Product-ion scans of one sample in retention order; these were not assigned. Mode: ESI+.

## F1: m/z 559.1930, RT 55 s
m/z | Int.
---: | ---:
144.0803 | 2
146.0596 | 11
159.0913 | 3
188.0704 | 100
189.0737 | 14
205.0970 | 28
206.1000 | 4

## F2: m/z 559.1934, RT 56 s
m/z | Int.
---: | ---:
144.0804 | 2
146.0596 | 11
159.0913 | 3
188.0704 | 100
189.0737 | 13
205.0969 | 27
206.0998 | 3

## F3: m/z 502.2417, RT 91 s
m/z | Int.
---: | ---:
123.0437 | 49
129.1381 | 12
139.0381 | 13
147.0434 | 63
165.0547 | 11
184.1379 | 7
222.1122 | 100
223.1149 | 13
266.1625 | 37
293.1859 | 82
294.1891 | 12
307.0808 | 20
310.2123 | 12
367.2702 | 23

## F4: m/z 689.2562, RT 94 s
m/z | Int.
---: | ---:
144.0800 | 95
145.0839 | 12
147.0428 | 5
217.0968 | 100
218.0997 | 16
307.0812 | 7
308.0836 | 6

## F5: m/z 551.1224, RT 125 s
m/z | Int.
---: | ---:
135.0431 | 6
145.0261 | 7
163.0384 | 100
164.0417 | 9
203.0242 | 3
249.0252 | 6
273.0251 | 6
369.0497 | 3
387.0624 | 4
393.0498 | 8
405.0648 | 5
411.0593 | 15
412.0644 | 4
429.0684 | 19

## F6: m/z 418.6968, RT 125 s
m/z | Int.
---: | ---:
123.0432 | 14
129.1371 | 8
163.0388 | 15
179.0170 | 15
183.0642 | 100
222.1118 | 24
223.1155 | 6
225.0750 | 14
254.0795 | 5
278.0843 | 8
291.1709 | 5
293.1843 | 10
323.1422 | 4

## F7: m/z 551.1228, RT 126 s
m/z | Int.
---: | ---:
135.0425 | 8
145.0277 | 8
163.0382 | 100
164.0408 | 11
231.0184 | 6
237.0033 | 4
249.0264 | 6
273.0282 | 7
374.0733 | 4
393.0495 | 7
405.0707 | 4
411.0576 | 12
429.0698 | 18
430.0742 | 4

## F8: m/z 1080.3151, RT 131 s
m/z | Int.
---: | ---:
163.0381 | 100
164.0413 | 9
355.1017 | 42
356.1051 | 8
377.0841 | 13

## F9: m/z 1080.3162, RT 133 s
m/z | Int.
---: | ---:
163.0380 | 100
164.0411 | 9
355.1017 | 39
356.1046 | 7
377.0836 | 18
747.1406 | 3

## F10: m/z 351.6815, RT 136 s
m/z | Int.
---: | ---:
110.0707 | 5
117.0328 | 5
129.1007 | 2
135.0430 | 19
136.0747 | 12
145.0268 | 14
156.0750 | 7
163.0380 | 100
164.0414 | 3

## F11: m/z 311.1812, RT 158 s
m/z | Int.
---: | ---:
84.0802 | 7
86.0955 | 3
111.0434 | 2
117.0318 | 10
120.0788 | 15
129.1009 | 11
135.0428 | 27
136.0466 | 3
136.0737 | 2
145.0265 | 22
163.0369 | 100
164.0411 | 10
175.1171 | 2
262.1370 | 2

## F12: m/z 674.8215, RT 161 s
m/z | Int.
---: | ---:
136.0740 | 100
137.0762 | 16
147.0417 | 30
175.1154 | 17
202.0810 | 16
233.0900 | 31
250.1150 | 23
261.0844 | 20
278.1100 | 56
354.2085 | 24
371.2362 | 27
463.1411 | 17
480.1672 | 29
674.8226 | 16

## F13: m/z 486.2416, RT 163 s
m/z | Int.
---: | ---:
99.0431 | 2
110.0703 | 2
117.0536 | 2
129.1006 | 4
136.0735 | 4
175.0849 | 8
191.0789 | 100
192.0829 | 11
233.0901 | 3
289.1161 | 4
307.1255 | 58
308.1288 | 10
325.1368 | 84
326.1404 | 10

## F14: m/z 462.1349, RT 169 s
m/z | Int.
---: | ---:
84.0798 | 3
86.0951 | 5
110.0686 | 5
120.0784 | 3
124.0369 | 36
129.1006 | 9
136.0742 | 6
145.0257 | 28
146.0291 | 4
177.0520 | 100
178.0561 | 12
187.1417 | 10
191.0993 | 4
321.0910 | 6

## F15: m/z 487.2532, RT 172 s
m/z | Int.
---: | ---:
110.0699 | 5
129.0999 | 4
136.0742 | 10
147.0415 | 100
148.0449 | 5
156.0744 | 19
173.1259 | 36
200.0996 | 7
201.1198 | 8
207.0622 | 6
269.1573 | 5
271.1359 | 3
293.0978 | 32
294.1013 | 4

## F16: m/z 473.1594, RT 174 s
m/z | Int.
---: | ---:
111.0415 | 2
119.0473 | 2
147.0415 | 100
148.0451 | 10
165.0522 | 2
169.0475 | 2
213.0878 | 3
222.1087 | 3
293.0981 | 27
294.1020 | 4

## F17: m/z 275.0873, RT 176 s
m/z | Int.
---: | ---:
83.0481 | 22
95.0483 | 6
107.0471 | 43
119.0479 | 28
120.0793 | 6
123.0423 | 16
131.0843 | 6
142.9993 | 6
147.0411 | 100
148.0445 | 6
151.0362 | 12
169.0482 | 14
173.0573 | 22
187.0714 | 17

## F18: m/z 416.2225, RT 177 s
m/z | Int.
---: | ---:
84.0787 | 11
86.0948 | 10
110.0686 | 12
115.0358 | 9
123.1142 | 23
129.1001 | 16
136.0724 | 8
145.0465 | 26
159.0612 | 13
167.0312 | 64
168.0352 | 9
202.1037 | 100
216.1190 | 46
416.2218 | 19

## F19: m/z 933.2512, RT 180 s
m/z | Int.
---: | ---:
317.0609 | 100
318.0641 | 17
319.0664 | 3
479.1113 | 14
480.1152 | 4
771.2012 | 17
772.2048 | 7
933.2514 | 8

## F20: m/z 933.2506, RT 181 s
m/z | Int.
---: | ---:
317.0605 | 100
318.0638 | 16
319.0663 | 3
479.1111 | 13
480.1145 | 3
771.2012 | 15
772.2049 | 6
933.2507 | 7

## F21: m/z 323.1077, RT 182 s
m/z | Int.
---: | ---:
83.0475 | 2
89.0370 | 2
111.0427 | 3
117.0309 | 18
145.0253 | 87
146.0286 | 8
149.0560 | 18
177.0512 | 100
178.0547 | 9

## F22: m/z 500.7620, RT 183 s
m/z | Int.
---: | ---:
86.0946 | 12
129.0987 | 11
130.0621 | 8
132.0776 | 8
145.0252 | 12
157.1306 | 15
159.0883 | 53
170.0571 | 14
175.1160 | 7
177.0506 | 100
178.0543 | 8
186.0825 | 8
323.1071 | 30
400.1898 | 7

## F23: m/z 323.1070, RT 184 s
m/z | Int.
---: | ---:
89.0371 | 3
111.0425 | 3
117.0308 | 19
120.0778 | 3
145.0253 | 85
146.0280 | 6
149.0573 | 19
177.0514 | 100
178.0548 | 15

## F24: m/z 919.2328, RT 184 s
m/z | Int.
---: | ---:
303.0446 | 100
304.0480 | 16
305.0498 | 3
465.0949 | 18
466.0979 | 4
757.1844 | 15
758.1870 | 6
919.2336 | 9

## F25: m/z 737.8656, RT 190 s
m/z | Int.
---: | ---:
120.0775 | 11
129.0992 | 10
147.0399 | 6
213.0801 | 9
216.0935 | 12
217.1295 | 7
230.1084 | 100
231.1105 | 14
245.1246 | 10
317.0588 | 26
329.1736 | 6
566.7758 | 8
664.3353 | 6
737.8669 | 52

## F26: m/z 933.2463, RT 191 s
m/z | Int.
---: | ---:
317.0592 | 100
318.0624 | 19
319.0646 | 3
479.1092 | 19
480.1126 | 5
771.1975 | 18
772.2010 | 8
773.2042 | 2
933.2466 | 11

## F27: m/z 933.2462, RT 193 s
m/z | Int.
---: | ---:
317.0593 | 100
318.0625 | 19
319.0644 | 3
479.1092 | 18
480.1121 | 5
771.1975 | 18
772.2009 | 8
773.2043 | 2
933.2465 | 12

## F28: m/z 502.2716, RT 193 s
m/z | Int.
---: | ---:
120.0781 | 49
129.0984 | 71
159.0724 | 33
169.0568 | 36
169.1294 | 100
175.1143 | 67
187.0663 | 51
197.1250 | 74
219.1435 | 55
224.0980 | 43
257.1559 | 45
296.1912 | 40
358.7207 | 47
421.2465 | 62

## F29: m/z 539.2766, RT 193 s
m/z | Int.
---: | ---:
84.0791 | 19
86.0943 | 18
119.0455 | 5
120.0765 | 8
129.0983 | 39
136.0721 | 100
137.0761 | 9
169.1301 | 12
189.1193 | 6
199.1031 | 6
226.1500 | 6
227.0993 | 9
265.1158 | 6
450.2733 | 10

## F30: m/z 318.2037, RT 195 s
m/z | Int.
---: | ---:
72.0796 | 13
84.0787 | 39
119.0443 | 5
129.0989 | 100
130.1004 | 10
136.0723 | 58
137.0716 | 6
147.0410 | 6
224.1751 | 6
242.1803 | 5

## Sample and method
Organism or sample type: Solanum tuberosum
Instrument: maXis
Study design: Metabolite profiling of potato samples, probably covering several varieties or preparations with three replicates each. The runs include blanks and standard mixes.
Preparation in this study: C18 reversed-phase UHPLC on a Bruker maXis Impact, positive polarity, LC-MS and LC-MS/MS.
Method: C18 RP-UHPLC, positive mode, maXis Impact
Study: Food potato 2018
Repository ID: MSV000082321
